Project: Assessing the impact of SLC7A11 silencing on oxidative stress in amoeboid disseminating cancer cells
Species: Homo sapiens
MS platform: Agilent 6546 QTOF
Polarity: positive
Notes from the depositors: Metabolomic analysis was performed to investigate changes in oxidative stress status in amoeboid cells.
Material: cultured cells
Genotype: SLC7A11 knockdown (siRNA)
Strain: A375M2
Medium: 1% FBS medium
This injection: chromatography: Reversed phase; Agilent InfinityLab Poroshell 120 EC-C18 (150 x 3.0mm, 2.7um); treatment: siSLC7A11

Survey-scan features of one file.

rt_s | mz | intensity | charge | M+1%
1024 | 531.382 | 3.8e3 | - | -
1025 | 371.325 | 1.3e4 | 1 | 31
1025 | 449.146 | 7.4e3 | - | -
1025 | 927.698 | 6.3e3 | - | -
1025 | 393.306 | 6.2e3 | - | -
1025 | 343.330 | 5.8e3 | - | -
1025 | 490.358 | 4.2e3 | - | -
1026 | 338.260 | 5.7e3 | - | -
1026 | 393.206 | 5.2e3 | - | -
1028 | 242.293 | 5.7e3 | - | -
1029 | 349.196 | 4.0e3 | - | -
1030 | 513.263 | 5.1e3 | 1 | 30
1031 | 540.409 | 4.7e3 | - | -
1031 | 324.146 | 4.0e3 | - | -
1031 | 944.652 | 4.0e3 | - | -
1032 | 399.305 | 5.8e3 | - | -
1032 | 341.343 | 5.2e3 | - | -
1032 | 355.242 | 4.4e3 | - | -
1033 | 179.105 | 5.3e3 | - | -
1033 | 805.548 | 4.2e3 | - | -
1033 | 355.366 | 4.0e3 | - | -
1033 | 280.862 | 3.9e3 | - | -
1034 | 426.366 | 6.5e3 | - | -
1034 | 118.085 | 5.6e3 | - | -
1034 | 930.680 | 4.7e3 | - | -
1034 | 311.217 | 4.2e3 | - | -
1035 | 315.154 | 7.0e3 | - | -
1035 | 944.668 | 4.6e3 | - | -
1035 | 331.128 | 4.2e3 | - | -
1036 | 440.859 | 5.9e3 | - | -
1036 | 507.195 | 5.6e3 | - | -
1037 | 256.298 | 9.8e3 | 1 | 21
1037 | 448.346 | 5.4e3 | - | -
1037 | 351.193 | 4.6e3 | - | -
1038 | 412.350 | 5.4e3 | - | -
1038 | 365.312 | 4.6e3 | - | -
1038 | 415.207 | 4.1e3 | - | -
1039 | 827.465 | 1.3e4 | 1 | 50
1039 | 951.591 | 6.8e3 | 1 | 63
1040 | 285.105 | 4.0e3 | - | -
